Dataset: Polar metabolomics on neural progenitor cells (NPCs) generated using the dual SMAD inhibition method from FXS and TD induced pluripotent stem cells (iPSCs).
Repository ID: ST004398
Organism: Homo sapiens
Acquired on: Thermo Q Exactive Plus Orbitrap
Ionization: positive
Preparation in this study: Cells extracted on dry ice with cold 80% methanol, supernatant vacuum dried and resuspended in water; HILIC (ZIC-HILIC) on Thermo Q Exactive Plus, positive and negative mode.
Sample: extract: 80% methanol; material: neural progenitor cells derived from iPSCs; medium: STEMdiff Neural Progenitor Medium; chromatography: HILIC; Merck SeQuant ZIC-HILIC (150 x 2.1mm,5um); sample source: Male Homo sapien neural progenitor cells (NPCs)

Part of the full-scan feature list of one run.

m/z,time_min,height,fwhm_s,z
396.197,10.07,6.0e4,6,-
127.050,10.07,5.1e4,23,-
436.342,10.07,5.1e4,11,-
289.114,10.07,4.9e4,14,-
194.154,10.07,4.6e4,21,-
284.295,10.07,4.4e4,13,-
144.048,10.09,5.6e5,30,-
617.822,10.09,4.2e5,16,-
618.199,10.09,4.0e5,13,-
134.045,10.09,3.2e5,14,-
529.986,10.09,3.2e5,13,-
706.225,10.09,2.5e5,20,-
364.065,10.09,2.3e5,13,-
706.368,10.09,2.0e5,14,-
303.047,10.09,2.0e5,11,-
705.939,10.09,1.9e5,14,-
618.448,10.09,1.7e5,11,-
313.112,10.09,7.4e4,7,-
266.109,10.09,6.7e4,19,-
118.069,10.09,6.2e4,43,-
109.065,10.09,4.1e4,11,-
538.083,10.11,1.6e5,11,-
681.211,10.11,1.6e5,20,-
343.040,10.11,6.7e4,6,-
358.876,10.11,5.9e4,10,-
190.050,10.11,5.3e4,141,-
336.894,10.11,4.9e4,9,-
143.118,10.11,4.6e4,39,-
197.154,10.11,4.3e4,16,-
158.922,10.11,4.3e4,9,-
706.082,10.14,2.5e5,17,-
618.574,10.14,1.0e5,17,-
205.118,10.14,9.7e4,11,-
823.761,10.14,7.4e4,16,-
176.093,10.14,5.5e4,21,-
177.051,10.16,3.2e5,10,-
261.037,10.16,3.2e5,11,-
243.026,10.16,2.8e5,10,-
207.005,10.16,2.2e5,11,-
278.063,10.16,1.5e5,11,-
